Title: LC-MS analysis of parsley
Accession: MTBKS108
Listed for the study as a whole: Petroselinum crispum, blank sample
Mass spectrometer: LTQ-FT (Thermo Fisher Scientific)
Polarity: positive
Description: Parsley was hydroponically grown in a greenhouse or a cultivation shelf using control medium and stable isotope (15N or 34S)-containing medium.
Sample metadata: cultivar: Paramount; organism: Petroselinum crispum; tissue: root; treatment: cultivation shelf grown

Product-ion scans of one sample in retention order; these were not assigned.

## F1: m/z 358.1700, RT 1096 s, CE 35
114.8858; 7 / 150.0366; 3
178.8517; 4 / 208.8238; 16
226.0819; 3 / 258.7477; 40
294.2491; 17 / 295.0417; 100
340.0178; 11 / 340.7635; 44

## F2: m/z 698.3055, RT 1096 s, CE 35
489.9343; 49 / 516.3152; 21
522.9543; 58 / 529.3853; 100
566.1955; 16 / 569.6729; 46
633.9273; 22

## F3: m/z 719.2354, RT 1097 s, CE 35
260.1434; 44 / 360.2858; 80
375.0427; 33 / 475.4459; 28
545.8759; 86 / 557.3951; 79
645.4344; 100

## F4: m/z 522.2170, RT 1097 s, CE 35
165.0105; 17 / 166.1094; 3
182.0090; 100 / 183.0315; 24
184.1031; 4 / 353.3876; 4
395.1126; 6

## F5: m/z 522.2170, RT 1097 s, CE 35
164.9693; 15 / 166.0590; 3
182.0228; 100 / 182.9911; 17
184.0790; 7 / 395.0657; 8

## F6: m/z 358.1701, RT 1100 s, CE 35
114.9707; 8 / 208.9183; 12
226.0701; 3 / 258.0834; 4
258.8666; 32 / 294.3164; 23
294.9679; 100 / 339.3468; 3
339.9510; 4 / 340.7732; 46

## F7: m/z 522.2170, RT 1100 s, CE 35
165.0562; 17 / 165.9921; 5
182.0049; 100 / 183.0427; 41
263.2896; 3 / 315.2964; 2
352.1546; 11 / 352.7907; 4
363.1694; 2 / 394.0347; 7

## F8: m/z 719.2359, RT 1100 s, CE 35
379.2492; 100 / 390.2185; 10
450.4167; 6 / 527.4857; 32
561.1262; 28 / 584.4804; 16
701.6395; 19

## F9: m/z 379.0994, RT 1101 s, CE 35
181.1368; 11 / 231.1776; 7
244.9097; 7 / 247.0307; 100
288.0703; 8 / 305.3757; 34
316.0029; 8 / 334.1467; 18
335.2478; 10 / 361.2300; 55

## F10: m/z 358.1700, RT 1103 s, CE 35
114.8935; 8 / 150.0086; 3
178.9245; 3 / 208.9547; 13
226.1196; 3 / 258.1756; 12
258.9661; 29 / 294.2858; 21
295.0526; 100 / 340.6543; 49

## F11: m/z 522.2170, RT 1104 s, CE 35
165.0666; 9 / 182.0483; 100
183.0829; 24 / 314.1598; 4
352.2437; 6 / 353.1907; 3
394.1190; 3

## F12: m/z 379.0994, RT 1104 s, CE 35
181.9607; 9 / 200.9392; 16
247.0339; 100 / 271.9376; 8
287.1743; 10 / 305.2342; 50
312.1097; 19 / 331.0159; 12
333.2397; 8 / 361.1797; 44

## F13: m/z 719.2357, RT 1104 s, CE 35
363.2488; 64 / 378.8798; 25
396.2127; 9 / 407.2243; 19
432.9543; 16 / 537.4744; 17
587.3138; 86 / 645.8666; 100

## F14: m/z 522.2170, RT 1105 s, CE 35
165.0843; 14 / 166.0883; 3
182.0111; 100 / 183.0220; 22
184.1412; 4 / 353.0344; 5
395.1702; 6

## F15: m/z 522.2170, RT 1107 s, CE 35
164.9816; 21 / 166.1080; 9
182.0445; 100 / 183.0226; 47
315.2525; 3 / 352.2318; 4
353.1321; 8 / 390.9676; 3
394.1705; 7

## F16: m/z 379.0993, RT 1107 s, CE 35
180.9747; 10 / 247.1254; 100
264.9238; 10 / 289.0851; 13
305.2240; 77 / 319.1496; 19
332.9515; 10 / 342.0086; 10
349.0640; 21 / 361.2125; 84

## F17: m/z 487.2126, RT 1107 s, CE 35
147.0543; 100 / 279.1452; 9
295.2290; 6 / 305.7856; 10
313.2543; 5 / 365.1895; 8
396.9807; 36 / 433.2037; 10
441.3978; 27 / 469.0406; 21

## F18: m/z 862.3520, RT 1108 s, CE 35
392.8943; 19 / 771.3165; 100

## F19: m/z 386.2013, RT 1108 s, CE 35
115.0626; 22 / 162.9106; 26
182.0846; 66 / 209.0370; 58
241.1803; 27 / 259.0891; 30
288.0981; 27 / 295.0223; 100
340.4055; 31 / 368.1653; 67

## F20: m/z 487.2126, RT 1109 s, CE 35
147.1733; 100 / 182.2131; 14
311.2547; 11 / 336.7350; 9
365.3184; 31 / 397.2213; 30
400.0773; 19 / 431.2780; 20
467.4854; 7 / 477.7986; 14

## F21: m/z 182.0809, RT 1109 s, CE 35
135.9956; 24 / 164.9434; 100

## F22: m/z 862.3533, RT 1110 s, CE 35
461.8693; 61 / 613.1489; 100
700.3514; 88 / 800.1107; 93

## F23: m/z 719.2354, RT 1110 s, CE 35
397.2268; 33 / 438.9255; 100

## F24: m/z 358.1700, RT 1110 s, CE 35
271.1276; 28 / 294.1083; 71
294.8196; 25 / 296.0048; 22
297.0666; 34 / 324.2692; 24
324.8760; 100 / 337.3304; 18
342.0468; 29 / 342.9275; 97

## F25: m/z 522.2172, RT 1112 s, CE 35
164.9539; 16 / 182.0074; 100
314.2106; 3

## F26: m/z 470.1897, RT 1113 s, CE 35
163.0295; 14 / 215.9945; 12
244.1313; 14 / 246.0161; 13
261.7047; 100 / 337.9202; 74
340.7441; 38 / 424.1560; 31
441.8872; 13 / 452.4355; 14

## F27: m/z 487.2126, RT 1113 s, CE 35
146.9456; 100 / 182.0644; 9
355.1536; 10 / 365.4428; 11
381.2697; 9 / 384.4672; 14
396.8776; 35 / 422.1126; 18
423.1530; 15 / 440.9714; 10

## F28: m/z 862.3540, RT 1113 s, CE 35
521.9546; 100 / 700.5659; 89
844.0112; 44

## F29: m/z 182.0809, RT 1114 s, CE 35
135.9896; 24 / 164.9973; 100

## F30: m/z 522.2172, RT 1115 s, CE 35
165.0314; 17 / 182.0383; 100
314.1573; 4

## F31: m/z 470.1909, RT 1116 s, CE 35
243.8627; 15 / 246.2382; 9
258.7580; 12 / 261.8471; 100
294.9761; 50 / 337.9150; 73
353.3184; 7 / 359.9846; 6
389.3276; 11 / 424.2720; 35

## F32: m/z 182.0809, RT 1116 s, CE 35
135.9789; 24 / 164.9883; 100

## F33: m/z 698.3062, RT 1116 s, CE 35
286.1907; 54 / 479.0659; 36
567.2507; 60 / 654.5079; 100
655.1790; 84 / 662.1791; 97

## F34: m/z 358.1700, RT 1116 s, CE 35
162.8940; 8 / 208.9202; 11
209.8149; 12 / 258.9968; 25
259.8654; 34 / 295.2490; 58
296.0974; 100 / 313.0452; 9
341.0873; 17 / 341.7512; 68

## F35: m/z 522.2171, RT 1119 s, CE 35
164.9733; 15 / 182.0405; 100
314.1826; 2

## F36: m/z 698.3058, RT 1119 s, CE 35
368.9490; 25 / 489.5367; 33
510.8926; 31 / 539.3744; 24
566.2249; 45 / 568.8961; 100
658.0151; 17

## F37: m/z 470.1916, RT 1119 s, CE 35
244.0198; 10 / 258.8863; 23
262.0049; 51 / 294.7979; 13
337.7974; 100 / 340.7270; 33
372.1028; 11 / 378.6705; 15
424.1151; 22 / 452.2333; 11

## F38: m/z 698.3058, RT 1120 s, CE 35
273.1210; 29 / 295.0319; 42
359.3336; 100 / 499.3277; 51
525.1811; 24 / 570.0803; 36
601.1876; 58

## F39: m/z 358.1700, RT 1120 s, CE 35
114.9371; 12 / 208.8288; 16
259.9629; 30 / 286.0775; 9
294.2212; 29 / 295.1736; 90
296.0883; 100 / 339.8541; 11
341.0951; 32 / 341.7531; 50

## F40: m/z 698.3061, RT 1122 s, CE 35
357.3365; 71 / 375.2185; 20
413.8317; 76 / 476.1483; 39
536.3052; 62 / 622.4267; 83
652.5259; 25 / 654.2871; 25
680.3215; 100

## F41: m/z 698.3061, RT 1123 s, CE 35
243.1357; 25 / 428.9487; 25
490.8411; 14 / 537.1062; 100
654.7290; 12 / 676.2518; 34

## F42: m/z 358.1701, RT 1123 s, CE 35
114.8677; 9 / 208.8949; 14
209.9416; 14 / 259.0414; 22
259.8138; 26 / 295.2471; 62
296.0901; 100 / 340.3024; 21
341.0998; 38 / 341.8825; 49

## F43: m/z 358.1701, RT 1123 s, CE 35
271.2670; 22 / 289.0081; 19
294.2307; 64 / 296.0101; 21
296.9133; 31 / 307.0069; 11
324.3593; 28 / 325.0204; 85
337.2257; 11 / 342.7079; 100

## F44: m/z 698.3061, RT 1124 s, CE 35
359.8479; 15 / 530.1645; 100
548.2098; 4

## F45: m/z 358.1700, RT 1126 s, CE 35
115.0073; 6 / 162.9674; 3
178.8305; 3 / 208.9366; 11
240.8936; 3 / 257.8315; 5
258.8668; 38 / 295.0624; 100
339.8425; 8 / 340.7570; 49

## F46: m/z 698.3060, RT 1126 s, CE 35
207.0247; 44 / 216.9622; 31
490.4560; 100 / 504.1859; 51
518.4210; 46 / 566.5880; 58
568.6038; 84

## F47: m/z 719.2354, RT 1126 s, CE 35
462.4825; 52 / 611.9987; 100
682.5866; 50 / 701.1121; 22

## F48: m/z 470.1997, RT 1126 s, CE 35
258.7487; 25 / 261.7458; 100
294.9739; 49 / 338.0059; 71
366.6719; 10 / 380.1445; 13
424.1890; 21 / 425.3595; 35
429.2882; 14 / 451.3265; 12

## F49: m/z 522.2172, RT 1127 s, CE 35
164.9877; 14 / 166.0455; 3
182.0081; 100 / 183.1103; 20
184.1289; 5 / 353.3340; 3
395.2098; 7

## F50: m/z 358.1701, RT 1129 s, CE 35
114.9393; 8 / 150.0726; 3
178.8134; 4 / 208.8997; 14
258.7387; 35 / 294.2671; 17
294.9466; 100 / 339.3279; 3
340.1646; 10 / 340.7751; 42

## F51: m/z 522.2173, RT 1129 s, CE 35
164.9465; 23 / 166.0462; 8
181.9798; 100 / 183.0985; 53
314.2466; 4 / 345.1782; 6
352.1978; 7 / 353.0896; 10
363.9927; 6 / 393.8255; 8

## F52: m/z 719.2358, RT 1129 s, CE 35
380.9854; 31 / 393.8004; 21
395.1166; 100 / 396.0625; 38
500.0079; 21 / 527.9926; 11
538.1741; 22 / 543.2008; 9

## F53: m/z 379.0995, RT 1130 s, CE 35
194.7714; 9 / 247.1599; 100
305.1112; 71 / 319.1931; 14
321.1708; 17 / 331.1115; 12
332.3753; 11 / 333.2349; 13
348.9850; 10 / 361.2404; 33

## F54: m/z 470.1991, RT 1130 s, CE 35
244.2274; 37 / 258.8288; 45
261.0894; 28 / 261.9598; 47
295.0148; 63 / 338.0439; 100
340.1447; 38 / 360.2359; 47
379.2975; 54 / 424.1599; 91

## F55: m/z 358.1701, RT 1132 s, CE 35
114.9808; 7 / 162.9598; 4
178.8439; 3 / 208.8130; 11
226.1067; 3 / 259.0366; 26
294.2390; 18 / 295.0597; 100
340.0787; 12 / 340.7938; 43

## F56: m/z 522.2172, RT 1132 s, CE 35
164.9470; 18 / 166.0703; 4
182.0353; 100 / 183.0663; 46
314.3223; 3 / 345.0640; 3
352.3320; 12 / 353.2584; 3
390.9878; 5 / 394.1022; 5

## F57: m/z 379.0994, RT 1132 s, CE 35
129.0937; 17 / 233.0931; 13
247.0277; 100 / 264.0900; 14
301.3069; 12 / 305.1763; 74
333.2959; 22 / 361.2111; 79
362.1273; 22 / 363.3257; 14

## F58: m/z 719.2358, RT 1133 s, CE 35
379.1415; 68 / 553.1213; 23
585.2892; 22 / 620.8218; 27
675.1279; 100

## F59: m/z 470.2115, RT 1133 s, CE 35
260.2558; 15 / 265.9071; 18
292.1722; 15 / 294.9358; 47
300.2729; 21 / 337.9605; 100
341.1899; 29 / 380.2742; 35
423.9153; 49 / 452.2018; 21

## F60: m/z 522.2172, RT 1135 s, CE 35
165.0457; 19 / 166.0621; 6
181.9867; 100 / 183.0751; 60
314.9883; 5 / 352.2893; 4
352.9418; 6 / 364.1681; 2
390.8011; 5 / 393.9720; 10

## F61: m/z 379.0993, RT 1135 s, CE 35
180.8172; 10 / 247.1506; 100
249.2482; 10 / 305.3530; 62
317.2415; 10 / 321.2931; 10
331.1892; 10 / 334.2419; 20
360.1786; 10 / 361.2370; 70

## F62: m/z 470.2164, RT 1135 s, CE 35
182.2249; 28 / 258.7455; 30
262.1437; 59 / 295.3246; 53
331.8029; 18 / 337.8718; 100
379.0678; 38 / 380.2229; 20
395.1273; 33 / 424.1599; 31

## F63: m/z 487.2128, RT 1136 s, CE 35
146.9727; 100 / 245.2249; 5
276.9824; 8 / 305.9648; 5
313.2777; 6 / 357.0400; 5
397.0514; 23 / 412.9987; 6
425.3637; 19 / 441.1438; 5

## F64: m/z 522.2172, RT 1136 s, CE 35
165.0061; 18 / 166.0899; 2
181.9923; 100 / 182.9906; 22
184.0819; 3 / 353.2304; 8
354.1604; 3 / 395.1462; 7

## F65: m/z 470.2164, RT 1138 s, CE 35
259.0140; 13 / 261.8115; 52
294.9510; 18 / 326.2542; 16
338.0163; 100 / 361.2626; 21
424.1654; 31 / 426.3581; 14
452.4111; 15 / 453.5061; 11

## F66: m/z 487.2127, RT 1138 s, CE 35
147.0661; 100 / 165.1737; 13
289.0449; 8 / 333.4104; 10
340.2692; 5 / 365.2710; 15
372.3725; 9 / 383.2564; 9
397.0076; 23 / 454.6878; 10

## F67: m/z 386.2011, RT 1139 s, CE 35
126.9743; 11 / 132.8486; 12
259.0198; 17 / 295.1083; 100
325.2839; 33 / 340.2951; 26
350.1998; 15 / 366.4220; 14
368.1428; 17 / 371.0963; 13

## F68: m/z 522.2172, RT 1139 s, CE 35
165.0191; 13 / 181.9981; 100
183.0148; 15 / 184.0610; 5
353.1594; 5 / 395.2290; 6

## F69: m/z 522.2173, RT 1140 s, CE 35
164.9433; 17 / 182.0283; 100
314.0684; 4

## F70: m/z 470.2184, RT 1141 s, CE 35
259.2022; 26 / 295.2545; 25
337.8135; 100 / 340.6617; 56
356.7252; 15 / 378.3210; 21
379.9623; 19 / 424.1960; 67
426.2055; 23 / 436.4494; 17

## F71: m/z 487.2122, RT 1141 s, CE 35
147.0188; 100 / 260.2608; 7
307.1403; 4 / 313.0239; 24
351.1821; 5 / 358.2506; 4
389.3689; 4 / 397.0771; 29
401.3855; 5 / 468.4897; 3

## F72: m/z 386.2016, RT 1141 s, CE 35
114.9768; 25 / 208.9967; 35
239.1275; 32 / 258.7489; 100
294.8456; 88 / 312.0052; 27
321.7134; 38 / 366.1496; 26
367.9125; 52 / 369.2082; 35

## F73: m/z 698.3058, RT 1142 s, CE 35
314.8866; 7 / 360.1912; 32
411.1777; 3 / 500.2172; 4
519.0569; 4 / 530.2559; 100
560.4370; 12 / 596.3694; 10
640.3207; 8 / 653.8331; 3

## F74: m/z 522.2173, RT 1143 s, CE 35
164.9632; 15 / 182.0165; 100
314.0816; 4

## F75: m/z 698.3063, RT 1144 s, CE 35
487.4227; 53 / 537.1548; 27
553.2256; 85 / 594.3439; 100

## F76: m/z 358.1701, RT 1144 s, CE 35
208.8419; 10 / 209.8938; 9
258.7971; 24 / 259.9002; 29
293.8743; 13 / 294.9604; 63
295.9766; 100 / 313.0908; 10
341.2690; 16 / 341.8936; 45

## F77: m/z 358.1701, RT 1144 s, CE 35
259.7749; 12 / 271.1102; 17
288.9223; 18 / 294.1232; 51
296.1413; 28 / 297.1017; 14
324.2816; 37 / 325.0187; 100
342.0439; 36 / 342.9205; 84

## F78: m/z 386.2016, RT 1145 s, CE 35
115.0751; 40 / 257.9370; 18
258.9902; 76 / 294.9973; 100
320.0843; 36 / 321.2011; 22
339.8165; 61 / 366.0220; 37
368.1224; 21 / 368.9464; 18

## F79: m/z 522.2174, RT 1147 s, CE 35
165.0468; 15 / 181.9888; 100
314.1578; 2

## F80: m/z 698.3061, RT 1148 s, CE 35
206.9311; 58 / 221.2829; 18
461.2199; 100 / 508.0827; 44
536.3976; 16 / 566.1491; 38

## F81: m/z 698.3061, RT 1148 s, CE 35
564.1738; 100 / 565.4814; 33
601.4181; 31 / 618.3674; 65

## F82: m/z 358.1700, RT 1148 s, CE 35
256.1868; 9 / 271.2213; 14
289.1157; 8 / 294.1373; 34
294.8828; 17 / 295.9736; 17
297.0582; 17 / 324.8394; 100
342.1567; 24 / 343.0101; 63

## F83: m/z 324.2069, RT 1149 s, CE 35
212.0507; 3 / 268.1772; 100

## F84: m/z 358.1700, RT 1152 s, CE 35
114.9546; 9 / 162.8139; 3
178.8714; 4 / 208.9466; 11
258.1438; 9 / 258.9369; 31
294.3405; 23 / 294.9756; 100
339.8596; 9 / 340.8030; 48

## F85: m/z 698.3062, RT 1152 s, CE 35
517.3070; 22 / 529.8548; 100
551.9910; 74 / 563.0933; 19
600.0611; 30 / 625.8717; 18
651.7388; 12

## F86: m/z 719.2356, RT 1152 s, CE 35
379.4360; 34 / 455.2322; 29
538.9720; 72 / 590.3629; 91
615.5470; 40 / 651.8164; 100

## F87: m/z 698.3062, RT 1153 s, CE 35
276.8536; 19 / 302.9587; 57
348.2601; 36 / 358.8475; 73
553.3188; 83 / 565.9940; 63
636.7996; 100

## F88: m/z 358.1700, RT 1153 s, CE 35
115.0053; 7 / 208.8867; 18
209.9560; 7 / 258.9444; 23
259.8093; 27 / 295.1605; 55
296.0375; 100 / 313.0594; 7
340.6934; 52 / 341.7626; 70

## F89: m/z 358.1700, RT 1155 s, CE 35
114.9207; 7 / 178.8373; 4
208.8615; 15 / 226.0275; 4
257.9114; 5 / 258.7830; 36
294.3034; 21 / 294.9589; 100
340.0134; 9 / 340.7679; 46

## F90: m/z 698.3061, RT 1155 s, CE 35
537.4556; 58 / 566.4445; 38
669.9922; 21 / 680.1053; 100

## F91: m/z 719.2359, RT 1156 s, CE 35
379.3782; 100 / 395.2580; 38
587.3889; 26 / 683.2595; 42
700.8482; 24

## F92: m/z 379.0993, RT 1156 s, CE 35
111.9513; 10 / 129.1159; 22
129.9917; 9 / 195.0223; 11
247.0598; 100 / 289.1104; 12
305.2775; 72 / 330.9889; 16
332.9969; 22 / 361.1873; 62

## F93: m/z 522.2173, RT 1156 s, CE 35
165.0577; 15 / 166.0389; 11
182.0444; 100 / 183.1242; 70
314.0133; 3 / 315.0589; 2
353.2589; 10 / 364.1402; 4
391.0299; 7 / 394.0298; 16

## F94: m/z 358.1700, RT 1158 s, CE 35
114.9978; 6 / 149.9850; 3
162.9871; 2 / 178.8152; 3
208.9049; 13 / 225.9982; 2
258.1547; 5 / 258.8080; 29
294.9067; 100 / 340.7155; 43

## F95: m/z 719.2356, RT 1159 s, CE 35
326.0695; 31 / 359.3758; 73
365.4098; 34 / 395.2430; 25
396.2010; 25 / 435.7197; 31
606.1598; 34 / 619.8571; 28
635.0681; 100 / 675.1982; 98

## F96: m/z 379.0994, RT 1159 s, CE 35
129.1578; 6 / 234.0096; 7
247.0584; 100 / 264.8763; 8
305.2721; 75 / 321.0137; 8
332.2171; 10 / 333.1171; 16
360.1806; 6 / 361.2785; 41

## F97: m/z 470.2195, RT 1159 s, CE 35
174.1157; 10 / 264.0906; 100
294.8914; 35 / 323.6650; 17
339.7351; 15 / 367.9710; 25
395.2270; 14 / 406.0255; 9
426.1893; 16 / 454.1255; 8

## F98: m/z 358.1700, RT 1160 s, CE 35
271.1818; 14 / 294.2828; 39
296.0157; 19 / 296.9354; 20
306.7831; 14 / 324.2162; 28
324.9965; 100 / 337.2055; 14
342.0981; 40 / 342.9695; 84

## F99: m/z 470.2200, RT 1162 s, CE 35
240.9880; 21 / 262.2263; 24
281.0051; 26 / 294.9977; 22
337.8983; 100 / 340.7206; 32
365.7722; 46 / 378.2415; 20
420.4959; 21 / 424.1888; 74

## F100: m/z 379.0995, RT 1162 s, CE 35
231.0218; 7 / 234.1870; 11
245.9797; 10 / 247.0523; 100
276.7960; 10 / 305.1527; 78
312.9339; 12 / 334.1830; 8
360.0825; 18 / 361.1029; 48
